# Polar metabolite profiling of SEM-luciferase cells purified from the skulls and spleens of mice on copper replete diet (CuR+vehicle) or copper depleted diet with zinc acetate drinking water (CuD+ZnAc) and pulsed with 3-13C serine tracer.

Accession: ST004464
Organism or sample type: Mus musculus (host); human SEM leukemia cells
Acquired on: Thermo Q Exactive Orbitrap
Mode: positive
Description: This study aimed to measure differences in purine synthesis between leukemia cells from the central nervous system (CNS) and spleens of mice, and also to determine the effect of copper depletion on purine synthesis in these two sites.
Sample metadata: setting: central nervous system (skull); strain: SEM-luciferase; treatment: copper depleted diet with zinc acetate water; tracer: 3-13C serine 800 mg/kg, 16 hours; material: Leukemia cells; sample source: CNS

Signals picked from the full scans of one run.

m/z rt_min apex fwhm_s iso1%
118.090 14.21 1.0e5 38 -
157.169 14.22 2.5e5 168 -
185.117 14.26 1.5e5 12 -
828.226 14.28 1.2e5 33 -
175.180 14.28 9.4e4 30 -
175.108 14.28 8.6e4 23 -
428.011 14.30 2.0e5 14 -
175.126 14.30 1.7e5 22 -
621.159 14.30 1.1e5 16 -
185.134 14.32 9.5e4 29 -
130.097 14.34 1.7e5 28 -
621.534 14.34 8.8e4 8 -
158.092 14.36 3.0e5 26 -
167.103 14.36 1.4e5 22 -
70.065 14.36 1.3e5 33 -
122.084 14.36 1.3e5 27 -
176.116 14.38 4.6e5 26 -
138.105 14.38 1.9e5 27 -
132.076 14.38 1.1e5 11 -
184.123 14.40 8.5e5 26 -
184.129 14.40 3.2e5 23 -
197.100 14.40 2.1e5 23 -
119.085 14.40 2.0e5 8 -
175.110 14.40 1.9e5 26 -
714.943 14.40 1.7e5 12 -
175.112 14.42 1.7e5 8 -
207.107 14.42 1.4e5 23 -
175.127 14.46 1.8e5 12 -
185.135 14.46 1.6e5 22 -
185.118 14.48 1.4e5 22 -
117.113 14.56 1.2e5 137 -
828.059 14.56 9.9e4 48 -
709.901 14.58 2.5e5 9 -
618.040 14.60 9.0e4 13 -
710.331 14.60 9.0e4 14 -
118.090 14.73 1.0e5 87 -
119.085 14.75 2.0e5 22 -
189.134 14.79 9.0e5 26 -
828.225 14.81 9.7e4 21 -
827.891 14.89 9.7e4 13 -
618.165 14.99 1.0e5 31 -
119.085 15.05 2.0e5 9 -
714.610 15.05 8.5e4 8 -
618.040 15.11 8.3e4 25 -
429.976 15.24 2.7e5 21 -
456.912 15.24 2.6e5 22 -
434.931 15.32 1.2e5 20 -
475.941 15.34 9.9e4 18 -
497.922 15.36 8.5e4 15 -
714.526 15.42 8.3e4 11 -
617.914 15.44 1.0e5 14 -
618.040 15.48 1.1e5 20 -
119.085 15.50 2.6e5 19 -
618.165 15.52 1.1e5 19 -
714.777 15.52 9.6e4 26 -
621.535 15.52 8.7e4 15 -
714.860 15.58 1.1e5 12 -
827.891 15.58 9.3e4 19 -
119.085 15.60 2.1e5 8 -
710.045 15.62 2.8e5 54 -
828.392 15.64 8.7e4 41 -
714.694 15.69 1.4e5 12 -
709.902 15.73 2.8e5 21 -
301.273 15.73 8.4e4 109 -
119.085 15.75 2.1e5 14 -
617.914 15.75 1.4e5 51 -
330.250 15.75 1.2e5 95 -
714.527 15.77 1.2e5 28 -
399.373 15.77 1.1e5 80 -
464.344 15.79 8.6e4 76 -
118.090 15.83 8.7e4 29 -
393.271 15.85 8.5e4 147 -
224.976 15.87 8.6e4 178 -
285.197 15.91 8.4e4 137 -
798.967 15.93 1.9e5 27 36
621.535 15.93 1.6e5 20 -
621.160 15.97 9.0e4 42 -
181.060 15.97 8.4e4 81 -
710.331 16.03 1.4e5 33 -
366.281 16.03 9.1e4 138 -
324.203 16.05 3.5e5 95 22
436.317 16.05 2.0e5 86 -
828.226 16.05 1.2e5 72 -
294.106 16.05 1.1e5 100 -
415.367 16.05 1.0e5 91 -
316.271 16.05 9.9e4 91 -
150.054 16.05 9.1e4 74 -
256.221 16.07 1.4e5 100 -
828.393 16.07 9.9e4 41 -
356.263 16.07 8.4e4 99 -
119.085 16.11 2.3e5 36 -
254.169 16.11 9.3e4 121 -
710.475 16.11 8.6e4 8 -
238.085 16.13 9.4e4 109 -
828.059 16.15 1.4e5 59 74
340.196 16.15 1.1e5 80 -
273.246 16.16 4.9e5 93 -
431.359 16.16 4.4e5 99 29
289.239 16.16 2.5e5 85 -
296.034 16.16 2.4e5 86 -
